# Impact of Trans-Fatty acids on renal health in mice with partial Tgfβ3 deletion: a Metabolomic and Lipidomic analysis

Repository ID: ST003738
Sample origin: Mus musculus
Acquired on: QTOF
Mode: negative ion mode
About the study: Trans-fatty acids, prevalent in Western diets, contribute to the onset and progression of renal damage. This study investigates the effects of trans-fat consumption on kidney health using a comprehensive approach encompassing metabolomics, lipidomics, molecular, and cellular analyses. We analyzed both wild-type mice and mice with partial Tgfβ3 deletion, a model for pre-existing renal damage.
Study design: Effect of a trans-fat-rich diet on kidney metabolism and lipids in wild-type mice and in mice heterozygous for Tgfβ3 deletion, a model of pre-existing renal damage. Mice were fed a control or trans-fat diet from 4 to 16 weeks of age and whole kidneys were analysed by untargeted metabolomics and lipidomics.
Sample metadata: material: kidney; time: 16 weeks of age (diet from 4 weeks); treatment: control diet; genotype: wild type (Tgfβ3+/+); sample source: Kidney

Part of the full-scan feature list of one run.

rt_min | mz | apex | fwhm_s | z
15.97 | 700.529 | 3.1e4 | 18 | 1
15.97 | 922.578 | 9.4e3 | 36 | -
15.99 | 900.501 | 3.8e3 | 56 | 1
16.01 | 833.513 | 5.3e3 | 49 | -
16.02 | 899.580 | 3.4e3 | 41 | 1
16.06 | 976.131 | 4.2e3 | 121 | -
16.09 | 816.656 | 5.7e3 | 12 | 1
16.09 | 862.659 | 5.1e3 | 11 | 1
16.09 | 977.132 | 4.2e3 | 103 | -
16.19 | 753.474 | 5.9e3 | 17 | 1
16.21 | 886.607 | 8.9e3 | 16 | -
16.21 | 1005.053 | 5.3e3 | 12 | 2
16.22 | 887.593 | 5.7e3 | 13 | -
16.22 | 727.474 | 3.7e3 | 15 | 1
16.24 | 772.398 | 6.6e3 | 17 | 1
16.27 | 762.369 | 5.0e3 | 19 | 1
16.27 | 782.426 | 4.4e3 | 15 | 1
16.41 | 774.546 | 1.6e5 | 14 | 1
16.41 | 803.628 | 1.4e4 | 26 | 1
16.42 | 792.556 | 1.5e4 | 16 | 1
16.42 | 842.531 | 1.3e4 | 15 | 1
16.44 | 910.517 | 4.3e3 | 16 | 1
16.46 | 1175.775 | 4.4e3 | 14 | 1
16.47 | 790.596 | 2.0e4 | 44 | 1
16.49 | 99.926 | 1.2e4 | 986 | -
16.49 | 780.556 | 7.5e3 | 16 | 1
16.52 | 806.591 | 1.7e4 | 41 | 1
16.54 | 726.544 | 1.1e4 | 21 | 1
16.57 | 878.602 | 5.6e4 | 16 | 1
16.57 | 886.521 | 4.8e3 | 18 | -
16.59 | 750.546 | 1.8e5 | 15 | 1
16.59 | 818.532 | 1.5e4 | 17 | 1
16.61 | 744.554 | 1.4e4 | 18 | 1
16.67 | 813.543 | 3.5e3 | 96 | -
16.76 | 857.609 | 6.7e3 | 44 | -
16.76 | 779.489 | 6.1e3 | 15 | -
16.76 | 753.490 | 3.8e3 | 15 | 1
16.79 | 788.384 | 5.2e3 | 19 | -
16.79 | 808.442 | 4.6e3 | 15 | 1
16.81 | 798.413 | 7.7e3 | 17 | 1
16.81 | 753.558 | 4.4e3 | 32 | 1
16.81 | 790.383 | 4.1e3 | 18 | 1
16.82 | 1032.719 | 4.2e3 | 13 | 1
16.87 | 777.559 | 3.9e3 | 47 | -
16.87 | 830.663 | 3.6e3 | 8 | 1
16.89 | 794.569 | 1.2e4 | 16 | 1
16.92 | 638.573 | 4.6e3 | 11 | 1
17.02 | 865.615 | 4.9e3 | 39 | -
17.07 | 864.611 | 9.8e3 | 33 | -
17.12 | 832.607 | 4.1e4 | 35 | 1
17.12 | 532.020 | 3.5e3 | 118 | -
17.12 | 831.650 | 3.5e3 | 30 | -
17.14 | 900.593 | 3.6e3 | 38 | -
17.17 | 829.645 | 2.0e4 | 27 | 1
17.17 | 788.545 | 1.8e4 | 52 | 1
17.22 | 1016.725 | 1.4e4 | 11 | 1
17.26 | 755.489 | 5.1e3 | 14 | 1
17.26 | 828.656 | 3.7e3 | 12 | -
17.27 | 889.626 | 3.4e3 | 15 | 1
17.29 | 764.385 | 4.8e3 | 16 | 1
17.31 | 774.414 | 6.1e3 | 15 | 1
17.37 | 849.669 | 3.4e3 | 32 | 1
17.44 | 855.660 | 3.0e4 | 30 | -
17.44 | 892.618 | 2.3e4 | 15 | 1
17.47 | 923.646 | 3.6e3 | 31 | -
17.49 | 856.662 | 1.5e4 | 30 | -
17.52 | 384.983 | 5.4e3 | 118 | -
17.54 | 763.504 | 3.4e3 | 12 | 1
17.56 | 664.589 | 1.6e4 | 11 | 1
17.57 | 875.684 | 3.6e3 | 22 | -
17.57 | 281.007 | 3.4e3 | 105 | -
17.59 | 373.954 | 5.2e3 | 58 | -
17.61 | 728.559 | 6.1e3 | 17 | 1
17.61 | 844.686 | 3.3e3 | 12 | 1
17.66 | 838.401 | 4.0e3 | 11 | 1
17.67 | 848.429 | 5.8e3 | 9 | 1
17.67 | 858.458 | 3.9e3 | 10 | 1
17.67 | 829.504 | 3.3e3 | 10 | 1
17.76 | 888.623 | 2.1e4 | 15 | 1
17.76 | 790.401 | 3.7e3 | 15 | 1
17.77 | 781.504 | 4.2e3 | 18 | 1
17.79 | 800.428 | 5.3e3 | 18 | 1
17.81 | 690.604 | 2.7e4 | 12 | 1
17.84 | 834.458 | 1.0e4 | 14 | 1
17.84 | 805.504 | 9.0e3 | 15 | 1
17.84 | 779.503 | 7.6e3 | 15 | 1
17.84 | 820.479 | 5.2e3 | 14 | 1
17.86 | 824.429 | 1.4e4 | 16 | -
17.86 | 810.453 | 6.0e3 | 19 | 1
17.86 | 826.429 | 5.8e3 | 16 | 1
17.86 | 692.610 | 3.5e3 | 12 | -
17.87 | 854.671 | 6.0e3 | 13 | -
17.87 | 791.526 | 3.5e3 | 14 | 1
17.91 | 814.400 | 8.6e3 | 19 | 1
17.92 | 825.432 | 6.9e3 | 16 | -
18.01 | 802.572 | 3.4e3 | 19 | 1
18.02 | 843.660 | 5.5e3 | 23 | 1
18.02 | 874.698 | 3.4e3 | 13 | -
18.07 | 1018.739 | 4.8e3 | 13 | 1
18.12 | 899.646 | 7.2e3 | 27 | -
18.16 | 831.660 | 6.7e4 | 24 | 1
18.17 | 1050.150 | 3.3e3 | 179 | -
18.19 | 900.649 | 4.1e3 | 23 | -
18.29 | 678.604 | 4.6e3 | 13 | 1
18.31 | 906.634 | 2.6e4 | 16 | 1
18.41 | 826.445 | 4.2e3 | 13 | 1
18.44 | 666.605 | 2.1e4 | 11 | 1
18.44 | 765.520 | 4.5e3 | 10 | -
18.69 | 692.620 | 3.4e4 | 11 | 1
18.69 | 856.686 | 9.0e3 | 12 | -
18.69 | 791.537 | 6.5e3 | 12 | 1
18.69 | 781.508 | 3.9e3 | 12 | -
18.74 | 1094.929 | 3.7e3 | 292 | -
18.77 | 890.639 | 1.1e4 | 17 | 1
18.84 | 857.676 | 6.9e4 | 59 | -
18.87 | 925.662 | 7.6e3 | 63 | 1
18.89 | 858.679 | 3.5e4 | 60 | -
19.02 | 692.621 | 6.5e4 | 11 | 1
19.02 | 791.536 | 1.3e4 | 11 | 1
19.02 | 781.507 | 6.7e3 | 12 | 1
19.02 | 682.592 | 4.9e3 | 12 | 1
19.02 | 709.610 | 4.6e3 | 11 | 1
19.09 | 712.645 | 4.0e3 | 12 | 1
19.12 | 846.678 | 6.3e3 | 44 | -
19.14 | 680.620 | 6.7e3 | 12 | 1
19.19 | 845.675 | 1.2e4 | 43 | -
19.37 | 355.029 | 3.4e3 | 205 | -
19.51 | 373.954 | 7.1e3 | 279 | -
19.52 | 328.956 | 3.4e3 | 248 | -
19.65 | 804.460 | 3.7e3 | 12 | 1
19.80 | 694.636 | 5.6e4 | 10 | 1
19.80 | 793.552 | 9.5e3 | 12 | 1
19.80 | 711.626 | 4.3e3 | 11 | 1
19.82 | 783.523 | 5.5e3 | 12 | 1
19.82 | 684.607 | 3.6e3 | 10 | 1
19.89 | 859.691 | 5.1e4 | 41 | 1
19.90 | 927.677 | 6.5e3 | 48 | 1
20.44 | 383.982 | 1.9e4 | 415 | -
20.45 | 375.951 | 3.3e3 | 267 | -
20.50 | 338.984 | 4.8e3 | 457 | -
20.84 | 458.002 | 5.6e3 | 291 | -
20.99 | 235.943 | 4.8e3 | 318 | 1
21.07 | 101.950 | 9.5e3 | 28 | -
21.47 | 294.994 | 3.7e3 | 348 | -
21.69 | 235.942 | 5.0e3 | 24 | -
21.87 | 100.934 | 2.3e4 | 1315 | -
21.91 | 235.942 | 5.1e3 | 15 | -
22.06 | 172.991 | 4.5e3 | 327 | -
22.26 | 180.974 | 3.8e3 | 11 | -
22.34 | 194.989 | 3.8e3 | 161 | -
22.41 | 217.861 | 4.1e3 | 699 | -
22.44 | 235.942 | 4.6e3 | 14 | -
22.51 | 101.950 | 1.2e4 | 146 | -
22.56 | 180.974 | 3.4e3 | 9 | -
22.61 | 292.983 | 5.4e3 | 105 | -
22.69 | 392.976 | 3.9e3 | 105 | -
22.74 | 330.980 | 6.2e4 | 95 | 1
22.74 | 230.986 | 2.4e4 | 166 | 1
22.74 | 342.980 | 5.5e3 | 77 | -
22.76 | 380.977 | 6.7e4 | 121 | 1
22.76 | 544.966 | 8.1e3 | 220 | -
22.76 | 481.973 | 3.9e3 | 242 | -
22.77 | 280.983 | 3.9e4 | 119 | -
22.77 | 444.973 | 3.8e3 | 94 | -
22.79 | 494.969 | 5.9e3 | 175 | -
22.82 | 430.973 | 5.0e4 | 183 | 1
22.84 | 594.963 | 1.1e4 | 282 | -
22.94 | 156.996 | 1.4e4 | 437 | -
23.04 | 110.977 | 4.2e3 | 309 | -
24.54 | 794.949 | 1.5e4 | 710 | -
24.87 | 101.950 | 1.1e4 | 40 | -
25.31 | 101.950 | 1.1e4 | 27 | -
25.56 | 844.945 | 1.4e4 | 642 | -
25.57 | 249.978 | 5.3e3 | 772 | -
25.57 | 117.000 | 3.8e3 | 825 | -
25.69 | 145.933 | 1.8e4 | 741 | -
25.97 | 304.913 | 6.4e3 | 661 | -
26.29 | 235.927 | 1.1e4 | 779 | -
26.69 | 91.913 | 1.0e4 | 763 | -
26.74 | 135.904 | 4.0e3 | 724 | -
26.74 | 93.910 | 3.9e3 | 731 | -
26.79 | 125.873 | 1.5e4 | 488 | -
26.81 | 127.870 | 1.0e4 | 505 | -
26.91 | 204.942 | 3.6e3 | 292 | -
27.37 | 420.841 | 3.5e3 | 711 | -
27.52 | 288.936 | 3.5e3 | 637 | -
30.67 | 338.984 | 3.5e3 | 305 | -
30.86 | 307.856 | 6.0e3 | 704 | -
30.91 | 180.974 | 9.5e3 | 428 | -
30.97 | 373.953 | 5.9e3 | 284 | -
31.02 | 384.983 | 3.9e3 | 295 | -
31.06 | 458.001 | 3.6e3 | 302 | -
31.11 | 383.982 | 1.3e4 | 302 | -
31.11 | 338.873 | 5.0e3 | 701 | -
31.24 | 136.984 | 7.3e3 | 341 | -
31.32 | 101.949 | 1.1e4 | 18 | -
31.37 | 92.921 | 5.0e3 | 700 | -
31.57 | 126.881 | 5.0e3 | 654 | -
31.64 | 352.855 | 5.8e3 | 717 | -
31.66 | 218.869 | 3.3e3 | 698 | -
